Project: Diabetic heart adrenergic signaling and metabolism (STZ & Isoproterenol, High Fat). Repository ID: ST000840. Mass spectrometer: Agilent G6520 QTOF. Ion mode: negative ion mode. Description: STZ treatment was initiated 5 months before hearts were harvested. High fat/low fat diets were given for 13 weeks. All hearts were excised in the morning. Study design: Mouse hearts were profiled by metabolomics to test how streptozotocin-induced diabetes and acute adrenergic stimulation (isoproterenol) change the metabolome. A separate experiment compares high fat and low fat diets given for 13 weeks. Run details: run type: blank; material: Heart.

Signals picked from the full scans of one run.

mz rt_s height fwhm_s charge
684.473 643 1.8e3 51 -
388.696 644 4.0e3 49 -
539.228 644 3.0e3 9 1
236.992 645 1.4e3 29 -
808.373 646 1.6e3 41 -
450.647 646 1.5e3 51 -
578.539 647 1.6e3 15 -
330.739 648 5.9e3 51 -
613.333 648 1.4e3 10 -
274.779 649 2.6e3 54 -
368.977 649 2.1e3 22 -
576.543 649 1.7e3 32 -
134.901 649 1.4e3 12 -
212.828 650 5.5e3 52 -
252.953 650 1.6e3 21 -
271.969 650 1.5e3 12 -
390.692 650 1.4e3 45 -
226.955 651 2.0e3 8 -
568.558 651 1.7e3 42 -
518.587 651 1.4e3 23 -
814.363 651 1.4e3 38 -
168.068 652 3.6e3 12 -
666.333 652 2.9e3 16 -
806.370 652 1.5e3 31 -
595.297 653 1.7e3 15 1
541.245 654 4.2e3 11 -
130.042 654 1.4e3 6 -
424.693 655 1.7e3 4 -
204.931 655 1.5e3 6 -
250.823 656 4.6e3 6 -
548.619 656 3.6e3 4 -
492.660 656 3.3e3 4 -
490.663 656 3.2e3 5 -
550.617 656 2.9e3 4 -
432.706 656 2.7e3 4 -
608.572 656 2.6e3 4 -
434.703 656 2.2e3 4 -
252.819 656 2.2e3 5 -
374.750 656 2.0e3 4 -
342.826 656 1.7e3 4 -
322.841 656 1.7e3 4 -
426.691 656 1.6e3 4 -
143.043 656 1.4e3 7 -
228.910 657 5.6e3 5 -
293.021 657 5.4e3 4 -
316.792 657 5.0e3 5 -
316.940 657 4.3e3 4 -
340.920 657 3.6e3 5 -
314.795 657 3.5e3 5 -
284.868 657 2.9e3 4 -
318.938 657 2.9e3 6 -
218.090 657 2.8e3 8 -
170.952 657 2.8e3 8 -
532.652 657 2.6e3 4 -
483.004 657 2.6e3 4 -
260.832 657 2.2e3 6 -
368.848 657 2.2e3 4 -
396.879 657 2.1e3 4 -
318.789 657 2.1e3 5 -
474.695 657 2.0e3 4 -
430.950 657 1.7e3 4 -
425.047 658 5.9e3 5 -
166.940 658 5.8e3 7 -
282.963 658 5.8e3 6 -
144.959 658 5.6e3 9 -
338.922 658 5.3e3 4 -
447.028 658 5.1e3 4 -
103.033 658 4.7e3 9 -
198.882 658 3.9e3 7 -
422.901 658 3.7e3 4 -
260.981 658 3.2e3 8 -
531.009 658 3.0e3 4 -
312.890 658 2.8e3 7 -
397.057 658 2.6e3 5 -
424.900 658 2.5e3 6 -
504.986 658 2.5e3 5 -
394.973 658 2.4e3 4 -
370.846 658 2.4e3 4 -
450.932 658 2.3e3 4 -
420.757 658 2.2e3 5 -
364.796 658 2.1e3 7 -
265.922 658 2.1e3 8 -
296.830 658 1.9e3 4 -
478.714 658 1.7e3 4 -
200.050 658 1.4e3 7 -
306.988 659 5.9e3 5 -
215.042 659 5.4e3 8 -
216.045 659 5.0e3 6 -
476.956 659 4.4e3 5 -
181.039 659 4.1e3 8 -
302.947 659 3.5e3 6 -
210.944 659 3.3e3 7 -
332.874 659 3.2e3 6 -
283.025 659 2.9e3 5 -
352.047 659 2.9e3 5 -
395.037 659 2.7e3 5 -
242.975 659 2.6e3 5 -
462.744 659 2.2e3 5 -
404.790 659 2.1e3 9 -
362.800 659 2.1e3 12 -
